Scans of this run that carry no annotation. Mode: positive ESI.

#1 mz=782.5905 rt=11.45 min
over 25% | 695.524	696.527	551.321	782.582	184.075	760.613	761.631	762.612	495.268	608.381	752.600	607.396
up to 25% | 597.481	663.456	552.327	697.547	779.636	499.370	780.541	496.371	498.380	708.560	682.529	750.597	755.638	556.471	591.551	415.282	598.475	722.573	693.497	779.533	780.615	596.378	738.586	255.149

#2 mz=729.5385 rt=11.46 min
over 25% | 433.305	729.539	685.431	686.440
up to 25% | 434.311	645.500	727.477	435.314	646.493	688.436	711.517	599.504	621.497	687.435	658.517	401.230	393.294	438.788	619.482	621.473	434.532	440.214	601.553	432.285	551.344	189.129	455.141	551.489	366.319	575.494	600.526	726.077	674.632	691.568	320.223	451.249

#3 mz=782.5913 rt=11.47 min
over 25% | 184.073	695.516	696.534	782.592	761.607	551.323	607.386	750.597
up to 25% | 762.612	495.266	780.544	697.511	708.558	498.376	763.611	760.637	780.615	760.601	373.269	473.385	538.944	668.531	710.564	278.135	353.233	628.493	722.493	754.594	598.500	760.679	766.186	679.504	693.536	502.402	748.561	334.273

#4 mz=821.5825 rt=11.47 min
over 25% | 821.587
up to 25% | 541.356	760.615	759.591	758.577	672.519	274.098	817.665	540.373	565.348	381.050	502.345	562.422	599.518	456.368	603.532	443.404	586.733	764.541	763.473	768.582	768.361	757.436	623.476	621.477	818.529	622.483	741.062	762.448	541.253	517.378	731.548	755.500	716.548	789.411	685.421

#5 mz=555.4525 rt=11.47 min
over 25% | 555.451
up to 25% | 396.944	427.684	552.470	497.455	552.669	267.001	552.638	473.070	395.193	552.840

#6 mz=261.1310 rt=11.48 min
over 25% | 261.130
up to 25% | 206.122	220.174

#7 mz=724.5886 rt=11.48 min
over 25% | 377.323	685.429	722.595	551.324	686.439	607.385	495.259	378.317
up to 25% | 460.355	552.331	553.343	433.308	269.188	259.246	474.506	484.362	229.155	252.187	323.236	415.227	551.462	474.399	199.149	446.332	315.198	608.394	417.252	722.490	277.213	442.027	443.357	451.322	625.545	478.466	687.026	395.338

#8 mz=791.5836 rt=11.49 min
over 25% | 662.446	495.262	607.372	730.541	551.330	729.549	597.480	615.431	730.603	789.592	291.215	620.461	566.322	789.678	734.603	736.575	263.122	721.464	778.628	739.583	685.491	594.553	575.384	578.395	195.006	321.163	513.358	776.461	733.557	301.061	491.364	686.491	704.514	474.341	607.470	609.227

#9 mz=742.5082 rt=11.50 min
over 25% | 738.616	739.620	742.502	475.380	740.631
up to 25% | 500.385	474.381	477.390	482.377	499.378	476.385	686.469	740.099	236.152	685.448	484.357	522.485	559.405	310.157	376.331	682.581	659.441	599.496	334.311	501.385	430.162	541.021	740.424	337.265	222.136	330.280	484.388	461.373	720.583	600.522	686.631

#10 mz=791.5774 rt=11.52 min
over 25% | 791.578	663.458
up to 25% | 575.380	563.397	685.504	704.494	564.400	434.332	494.340	368.163	513.355	195.007	500.410	587.484	615.449	773.660	778.602	607.388	788.704	697.494	737.340	756.478	789.575	732.580	773.690	592.502	789.650	407.267	493.351	520.398	643.559	705.522	777.769	513.290	355.064	482.297

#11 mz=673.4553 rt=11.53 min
over 25% | 615.491
up to 25% | 616.513	175.121	393.333	617.105	591.387	375.299	616.557	502.365	622.412	657.091	372.240	559.470	306.244	323.131	551.334	437.217	472.329	565.351	669.650	283.176	602.431	651.491	670.613	606.536	287.178	607.536	671.433	223.147

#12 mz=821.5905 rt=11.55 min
over 25% | 821.589	819.619
up to 25% | 662.534	541.353	818.638	818.578	223.095	706.632	641.928	817.651	482.293	817.615	684.552	239.094	564.976	613.409	663.541	565.871	605.015	817.588	765.582	689.534	756.464	671.515	707.526	791.525	505.338	581.321	774.602	818.094	577.507	616.499	621.500	733.588	651.544	519.365

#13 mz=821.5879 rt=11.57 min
over 25% | 821.587	819.589	541.356
up to 25% | 223.094	758.591	818.660	616.501	759.632	603.539	551.400	662.523	275.238	589.532	706.520	319.257	754.708	818.594	278.112	621.481	766.546	477.324	599.510	524.486	767.566	761.464	819.780	438.294	519.382	760.609	817.670	535.501	762.704	445.358	744.653	507.396	706.473

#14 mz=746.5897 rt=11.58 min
over 25% | 746.591
up to 25% | 236.153	485.366	484.367	474.378	711.521	284.258	435.021	512.348	743.564	744.560	498.374	201.164	662.212	297.294	682.971	660.506	657.546	472.244	580.375	548.428	482.336	728.564	601.617	706.000	287.166	492.999	466.293	615.503	618.388	637.473	319.210	489.067	641.504	573.490	685.545

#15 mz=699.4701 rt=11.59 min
over 25% | 641.508	599.503	642.515	311.216
up to 25% | 355.061	334.295	272.244	434.240	697.646	356.072	576.495	643.520	236.149	696.569	342.207	598.483	658.452	697.128	696.717	393.316	430.085	533.225	239.232	579.490	432.338	577.552	443.251	297.285	545.106	444.380	695.605	578.522	324.100	357.068	381.336	678.591

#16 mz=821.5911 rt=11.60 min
over 25% | 821.590	819.620	818.662
up to 25% | 759.575	387.134	706.513	519.367	802.375	204.057	818.568	819.097	819.713	819.458	814.534	280.148	540.445	818.213	696.485	758.470	549.408	600.509	599.498	795.546	355.094	505.423	544.367	597.493	437.263	542.371	671.519	541.348	790.608	501.396	818.535	557.380	714.478

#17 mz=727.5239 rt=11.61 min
over 25% | 433.305	727.525	317.211
up to 25% | 434.308	377.327	319.224	378.319	685.417	318.208	687.435	724.588	725.573	394.316	396.285	379.332	433.364	615.496

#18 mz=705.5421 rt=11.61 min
over 25% | 377.322
up to 25% | 378.322	641.520	474.383	588.538	362.352	331.200	252.187	472.355	301.054	337.279	355.071	690.599	642.499	300.061	359.249	504.343	573.473	394.299	702.631	356.073	669.628	641.864	198.109	577.524	285.010	324.747	562.500	380.846	437.205	359.026	293.247	436.987

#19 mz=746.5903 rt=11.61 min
over 25% | 746.593	498.374
up to 25% | 512.357	480.361	213.127	607.392	467.209	744.663	485.370	488.421	743.548	607.013	685.435	217.136	378.323	489.387	170.995	554.896	726.998	615.497	474.380	447.287	744.511	484.432	486.372	743.752	196.083	598.473	709.414	744.568	685.534	686.450	710.685	353.174	474.423	499.374

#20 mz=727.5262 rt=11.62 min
over 25% | 433.307	727.524	317.208	434.308
up to 25% | 318.213	377.321	724.607	709.509	685.443	725.607	725.574	319.221	378.323	561.010	710.516	458.269	725.508	615.484	547.475	558.586	620.907	327.177	644.535	696.558	294.225	686.433	467.373	670.358

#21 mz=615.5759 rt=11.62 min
over 25% | 615.574
up to 25% | 450.497	613.555	613.509	313.204	405.209	435.453	271.132	612.517	564.561	611.618	534.506	553.452	491.493	477.977	469.387	470.311	612.333

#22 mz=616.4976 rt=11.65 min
over 25% | 313.273	614.561	359.153	337.269	293.186	499.294	537.391	613.539	575.440	614.523

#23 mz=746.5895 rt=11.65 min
over 25% | 746.592	484.366	512.365
up to 25% | 482.338	498.385	466.349	617.498	604.518	645.502	434.342	616.502	657.583	660.472	743.649	661.016	480.361	729.067	198.145	313.195	465.345	618.632	468.316	691.534	541.224	500.391	743.504	744.643	285.227	487.381	341.203	318.136	443.168	709.357	466.403	684.513	474.376

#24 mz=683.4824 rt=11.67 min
over 25% | 615.494	616.497
up to 25% | 495.265	608.395	617.499	505.340	551.337	607.396	573.487	498.293	300.291	184.949	220.210	564.403	681.572	663.452	431.281	499.419	599.469	564.503	313.270	681.706	496.267	384.202	495.691	440.410	443.191	618.590	301.292	518.528	372.273	325.218	339.296	680.477	442.206	282.274

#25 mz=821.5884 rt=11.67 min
over 25% | 821.592
up to 25% | 541.348	819.595	223.096	621.476	243.175	433.285	814.050	253.292	203.174	671.566	240.249	520.392	817.572	245.139	453.255	763.536	672.528	263.242	472.196	758.604	756.471	391.398	489.354	310.855	674.919	770.586	297.281	417.308	729.662	759.583	491.315	787.693	710.482	729.505	818.640

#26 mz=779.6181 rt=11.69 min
over 25% | 760.605	695.522	761.617	762.618	776.612	498.382	777.594	708.544
up to 25% | 750.588	641.501	689.524	337.290	184.067	599.503	775.598	480.360	496.360	318.192	621.478	286.162	356.061	474.366	758.592	693.500	341.017	373.096	710.404	500.399	512.353	669.508	319.225	598.484	236.142	776.724	236.168	360.200

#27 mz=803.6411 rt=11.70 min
over 25% | 803.634	623.505
up to 25% | 344.995	520.376	801.602	615.491	621.489	653.477	732.609	479.310	395.320	216.923	745.571	328.228	547.434	188.033	728.550	715.534	713.530	390.278	461.277	203.185	365.177	575.481	497.162	743.457	407.188	651.523	799.716	800.595	525.351	733.585	783.614	799.565	525.410	619.468

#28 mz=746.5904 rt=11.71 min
over 25% | 746.586	484.370	744.581	615.496
up to 25% | 744.531	485.351	641.632	612.867	447.315	675.536	744.769	486.367	608.435	457.475	208.023	498.376	433.415	577.510	512.354	734.598	744.188	399.388	434.309	744.688	689.554	494.335	433.302	449.199	267.000	695.447	480.299	585.945	551.329	687.562	738.981	534.396

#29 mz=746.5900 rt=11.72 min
over 25% | 484.362	743.523	744.527	474.371	498.376	587.488	742.646	447.337	743.558	657.501	451.311	389.247	474.403	711.617	263.248	394.305	448.316	551.465	618.417	672.493	686.997	742.793	433.308	253.040	725.707	500.388	482.142	657.604	316.992	456.362	487.399	470.370	621.427	376.301	313.215	730.589

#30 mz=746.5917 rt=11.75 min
over 25% | 746.593	433.307	744.562	447.326	485.370
up to 25% | 743.475	743.515	743.545	373.220	474.376	512.356	618.430	486.371	734.593	498.380	729.540	484.361	707.659	197.128	601.509	449.323	236.176	494.340	663.123	183.174	302.208	409.197	462.207	656.499	389.234	573.392	671.574	438.361	499.393	524.331	480.374

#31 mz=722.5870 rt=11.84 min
over 25% | 722.596	377.316	621.481
up to 25% | 460.357	607.401	213.159	720.579	186.120	227.203	599.481	719.751	685.431	641.437	261.217	426.393	683.528	364.286	393.333	625.504	403.121	498.372	603.516	665.385	719.683	593.390	677.587	661.540	438.215	691.559	391.300	578.523	223.152	583.462	563.460	459.341	335.259

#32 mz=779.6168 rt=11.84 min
over 25% | 760.602	695.521	761.609	696.534	762.623	184.070
up to 25% | 777.602	689.530	776.596	498.374	597.478	716.528	775.564	575.504	758.608	480.386	542.345	688.524	436.299	546.402	236.145	709.546	596.393	775.629	514.376	474.374	637.504	777.707	722.469	682.523	317.206	344.919	223.062	389.335	760.667	309.179

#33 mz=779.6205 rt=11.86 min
over 25% | 760.606	761.608	695.527	498.380	776.600	688.526
up to 25% | 777.611	696.520	762.629	415.284	184.073	358.070	750.575	236.150	478.356	497.366	672.530	740.475	499.374	775.591	512.354	430.090	673.530	553.998	183.064	367.121	757.995	760.707	689.531	718.629	227.062	709.550	599.488	479.242	226.069	318.079

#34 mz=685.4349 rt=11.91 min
over 25% | 685.436	355.068
up to 25% | 497.321	359.023	429.255	321.028	299.061	233.173	402.990	285.016	438.791	643.491	591.396	223.060	505.333	300.056	322.304	357.060	629.509	476.991	615.527	683.918	277.139	626.328	221.084	541.341	464.440	342.011	680.457	683.185	679.443	356.058	431.449	361.351	664.612	672.552

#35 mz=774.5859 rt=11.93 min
over 25% | 687.518	774.585	688.519	760.609
up to 25% | 671.522	672.530	689.529	685.492	715.502	512.350	758.580	498.393	761.616	716.491	244.121	686.497	355.060	698.533	408.333	513.350	181.048	770.997	772.694	263.130	772.600	375.281	759.620	299.067	690.527	736.599	586.445	739.420	356.064	373.078	684.491	573.518

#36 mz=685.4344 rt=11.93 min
over 25% | 685.440	360.035
up to 25% | 221.082	359.021	267.002	573.479	628.560	429.088	231.182	286.014	621.420	253.255	432.079	167.991	238.138	553.319	505.330	431.096	586.475	569.478	616.484	681.306	681.625	682.554	361.025	621.027	683.604	355.072	496.263	609.406	406.309	560.525	409.314	343.004	605.369	385.314

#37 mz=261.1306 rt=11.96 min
over 25% | 261.130
up to 25% | 183.090	201.136	219.083

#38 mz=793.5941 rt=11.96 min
over 25% | 793.588
up to 25% | 491.382	513.349	756.455	759.592	760.593	761.626	616.404	599.486	790.638	736.622	500.377	663.467	595.471	645.508	732.460	341.113	195.094	791.647	776.607	343.201	389.321	646.500	778.590	579.361	534.315	708.579	588.433	621.483	791.522	451.223	502.367	555.464	621.410	498.375	675.052

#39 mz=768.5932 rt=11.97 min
over 25% | 734.594	750.583	474.370	768.589	751.586	184.074	685.500	236.143	683.526	735.637
up to 25% | 766.631	513.365	628.483	735.601	496.358	602.071	476.379	681.507	529.374	380.285	752.583	764.650	765.449	494.385	640.473	488.367	765.685	752.673	736.625	672.483	766.461	475.387	547.410	749.627	603.403	673.504

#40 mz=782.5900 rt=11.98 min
over 25% | 695.521	782.596	760.604	184.075	762.626	761.610
up to 25% | 696.529	697.518	682.521	679.535	779.574	750.589	195.003	502.401	721.468	780.584	710.566	698.536	357.069	597.483	763.850	351.237	708.568	723.512	607.397	780.550	483.360	721.524	763.619	736.986	764.646	497.366	490.374	505.344	718.523	721.624

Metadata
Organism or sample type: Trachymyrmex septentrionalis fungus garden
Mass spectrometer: maXis
Material: fungus garden
Extract: dichloromethane/methanol
Method: C18 reversed phase, ESI, maXis Q-TOF
Project: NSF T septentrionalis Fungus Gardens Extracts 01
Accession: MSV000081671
